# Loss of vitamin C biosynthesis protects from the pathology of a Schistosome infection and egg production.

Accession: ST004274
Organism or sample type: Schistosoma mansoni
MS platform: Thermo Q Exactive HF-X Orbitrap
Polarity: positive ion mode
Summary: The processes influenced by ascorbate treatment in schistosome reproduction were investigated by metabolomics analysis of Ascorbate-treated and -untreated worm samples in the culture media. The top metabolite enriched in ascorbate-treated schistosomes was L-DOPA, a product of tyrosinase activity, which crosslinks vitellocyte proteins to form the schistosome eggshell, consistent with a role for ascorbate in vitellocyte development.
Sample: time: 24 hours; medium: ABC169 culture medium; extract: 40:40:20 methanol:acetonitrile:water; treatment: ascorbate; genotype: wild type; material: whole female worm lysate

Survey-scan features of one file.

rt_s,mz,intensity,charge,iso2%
415,116.094,3.7e5,-,-
415,261.087,3.5e5,-,-
415,378.131,2.2e5,-,-
415,126.055,1.8e5,-,-
415,206.078,1.7e5,-,-
415,100.112,1.3e5,-,-
415,502.372,1.1e5,-,-
415,82.052,1.0e5,-,-
415,783.570,9.9e4,-,-
415,955.453,8.8e4,-,-
415,268.162,8.3e4,-,-
415,172.152,7.9e4,-,-
415,228.086,6.3e4,-,-
416,177.087,3.2e5,-,-
416,175.107,2.9e5,-,-
416,213.122,2.7e5,-,-
416,212.118,2.0e5,-,-
416,96.044,1.5e5,-,-
416,103.815,1.4e5,-,-
416,431.212,1.4e5,-,-
416,77.867,1.1e5,-,-
416,300.201,9.5e4,-,-
416,458.345,8.7e4,-,-
416,226.180,6.5e4,-,-
417,230.113,3.7e5,-,-
417,130.086,1.5e5,-,-
417,247.184,8.2e4,-,-
417,295.102,7.8e4,-,-
417,143.081,7.1e4,-,-
418,306.158,2.8e5,-,-
418,194.102,2.6e5,-,-
418,147.117,1.2e5,-,-
418,233.062,1.2e5,-,-
418,208.169,1.1e5,-,-
418,88.021,1.0e5,-,-
418,77.821,8.7e4,-,-
418,810.599,8.5e4,-,-
418,430.088,7.9e4,-,-
419,102.055,1.6e6,-,-
419,102.091,3.0e5,-,-
419,147.112,1.5e5,-,-
421,344.090,3.2e5,-,-
421,281.097,2.6e5,-,-
421,106.086,2.1e5,-,-
421,252.048,1.5e5,-,-
421,248.058,1.5e5,-,-
422,70.065,2.6e6,-,-
422,106.111,6.7e5,-,-
422,148.113,4.6e5,-,-
422,243.108,4.1e5,-,-
422,116.074,2.6e5,-,-
423,166.053,2.6e6,1,-
423,338.181,8.7e5,1,-
423,99.055,2.9e5,-,-
423,204.008,2.5e5,-,-
423,194.102,2.2e5,-,-
423,402.178,2.0e5,-,-
423,149.026,1.7e5,-,-
423,355.068,1.5e5,-,-
423,406.130,1.4e5,-,-
423,284.134,1.3e5,-,-
424,250.050,2.3e6,1,-
424,188.035,5.3e5,-,-
424,261.143,5.2e5,-,-
424,203.052,3.8e5,-,-
424,274.186,3.6e5,-,-
424,385.127,3.1e5,-,-
424,174.033,2.5e5,-,-
424,98.060,2.1e5,-,-
424,144.982,1.7e5,-,-
424,458.346,9.6e4,-,-
425,234.076,1.5e6,1,-
425,213.098,8.5e5,-,-
425,105.104,6.7e5,-,-
425,270.119,3.8e5,-,-
425,83.061,2.5e5,-,-
425,419.314,2.4e5,-,-
425,156.076,2.0e5,-,-
425,97.039,1.9e5,-,-
425,300.469,1.7e5,-,-
425,400.038,1.7e5,-,-
425,104.400,1.5e5,-,-
425,445.162,1.4e5,-,-
425,176.091,1.3e5,-,-
425,103.816,1.3e5,-,-
425,263.073,1.2e5,-,-
426,247.166,3.0e5,-,-
426,280.100,1.8e5,-,-
427,105.042,2.1e5,-,-
427,221.185,1.7e5,-,-
427,74.097,1.6e5,-,-
429,104.115,1.1e6,-,-
429,286.138,3.6e5,-,-
429,401.157,2.1e5,-,-
430,104.101,8.9e5,-,-
430,246.180,7.3e5,-,-
430,104.113,7.3e5,-,-
430,225.399,3.6e5,-,-
430,252.143,3.1e5,-,-
430,786.163,2.8e5,-,-
